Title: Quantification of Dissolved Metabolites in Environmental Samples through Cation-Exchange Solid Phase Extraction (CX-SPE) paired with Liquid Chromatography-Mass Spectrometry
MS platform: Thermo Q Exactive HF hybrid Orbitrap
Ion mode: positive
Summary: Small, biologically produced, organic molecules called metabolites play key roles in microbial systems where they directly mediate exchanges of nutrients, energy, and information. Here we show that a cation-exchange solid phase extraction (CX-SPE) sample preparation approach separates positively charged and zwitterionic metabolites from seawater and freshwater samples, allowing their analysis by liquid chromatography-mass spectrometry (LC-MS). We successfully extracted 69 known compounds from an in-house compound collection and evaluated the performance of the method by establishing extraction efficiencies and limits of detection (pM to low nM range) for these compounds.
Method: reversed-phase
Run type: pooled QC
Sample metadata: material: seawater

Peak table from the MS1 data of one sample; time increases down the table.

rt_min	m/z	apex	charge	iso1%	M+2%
4.10	99.014	6.5e4	-	-	-
4.10	111.021	3.8e5	-	-	-
4.12	257.136	1.0e5	-	-	-
4.12	280.212	8.6e4	-	-	-
4.12	197.117	4.7e4	-	-	-
4.13	188.563	3.3e5	-	-	-
4.13	102.533	1.4e5	-	-	-
4.14	235.154	8.9e4	-	-	-
4.14	99.014	7.7e4	-	-	-
4.15	459.280	1.1e5	1	23	-
4.16	481.263	2.6e5	1	23	-
4.16	102.533	1.6e5	-	-	-
4.16	225.160	4.5e4	-	-	-
4.16	504.338	9.8e4	-	-	-
4.17	204.102	6.9e4	-	-	-
4.18	145.065	4.7e4	-	-	-
4.18	188.563	3.0e5	-	-	-
4.19	107.086	6.0e4	-	-	-
4.19	99.014	8.0e4	-	-	-
4.20	313.049	6.4e4	-	-	-
4.22	102.533	1.6e5	-	-	-
4.22	490.286	1.6e5	-	-	-
4.22	99.014	7.0e4	-	-	-
4.23	130.123	1.5e5	-	-	-
4.24	252.080	1.4e5	2	19	-
4.24	169.122	6.7e4	-	-	-
4.24	206.118	6.2e4	-	-	-
4.24	382.150	6.1e4	-	-	-
4.24	151.112	5.7e4	-	-	-
4.24	231.567	8.4e4	-	-	-
4.24	197.993	4.4e4	-	-	-
4.25	153.055	1.6e5	-	-	-
4.25	111.522	5.2e4	-	-	-
4.26	424.557	2.6e5	2	31	-
4.26	550.344	1.7e5	1	29	-
4.26	111.522	5.5e4	-	-	-
4.26	555.299	4.6e4	-	-	-
4.28	188.564	3.1e5	-	-	-
4.28	222.504	5.8e4	-	-	-
4.30	162.091	7.8e4	-	-	-
4.30	226.180	7.7e4	-	-	-
4.31	182.154	3.8e5	1	12	-
4.32	188.563	2.8e5	-	-	-
4.32	183.186	6.7e4	-	-	-
4.32	102.533	1.5e5	-	-	-
4.34	121.966	8.0e4	-	-	-
4.34	99.014	7.2e4	-	-	-
4.34	135.097	4.8e4	-	-	-
4.35	169.134	4.7e4	-	-	-
4.36	102.533	1.6e5	-	-	-
4.37	447.347	3.6e5	1	39	-
4.37	436.343	1.4e5	1	38	-
4.37	492.405	1.1e5	-	-	-
4.37	405.300	9.9e4	-	-	-
4.37	207.088	9.5e4	-	-	-
4.37	205.097	5.2e4	-	-	-
4.37	188.564	3.0e5	-	-	-
4.38	141.983	5.1e4	-	-	-
4.38	224.128	8.0e4	-	-	-
4.38	206.082	7.4e4	-	-	-
4.42	188.564	3.1e5	-	-	-
4.43	99.014	8.5e4	-	-	-
4.44	168.138	9.5e4	-	-	-
4.44	273.181	5.5e4	-	-	-
4.44	102.533	1.8e5	-	-	-
4.46	188.563	2.9e5	-	-	-
4.46	447.347	1.9e5	-	-	-
4.47	156.991	1.7e5	-	-	-
4.47	143.107	6.5e4	-	-	-
4.47	177.128	3.6e5	1	14	-
4.47	328.100	2.8e5	1	24	-
4.47	159.117	6.6e4	-	-	-
4.47	280.176	6.3e4	-	-	-
4.47	222.506	5.1e4	-	-	-
4.47	285.131	4.4e4	-	-	-
4.48	188.563	3.0e5	-	-	-
4.48	125.096	6.6e4	-	-	-
4.48	202.144	4.7e4	-	-	-
4.48	206.118	6.5e4	-	-	-
4.48	141.983	4.9e4	-	-	-
4.48	214.254	4.8e4	-	-	-
4.49	213.925	6.2e4	-	-	-
4.49	222.505	6.0e4	-	-	-
4.52	525.289	3.1e5	1	17	-
4.52	503.307	7.8e4	1	23	-
4.52	548.365	7.6e4	-	-	-
4.52	99.014	7.0e4	-	-	-
4.52	381.138	4.8e4	-	-	-
4.53	351.077	8.2e4	-	-	-
4.53	111.985	1.0e5	-	-	-
4.53	370.075	9.7e4	-	-	-
4.54	156.991	1.6e5	-	-	-
4.54	214.180	5.3e4	-	-	-
4.55	109.102	1.6e5	-	-	-
4.55	155.107	1.1e5	-	-	-
4.56	146.060	1.2e5	-	-	-
4.57	594.370	1.1e5	1	38	-
4.58	102.533	2.0e5	-	-	-
4.58	534.313	8.5e4	-	-	-
4.58	236.222	7.9e4	-	-	-
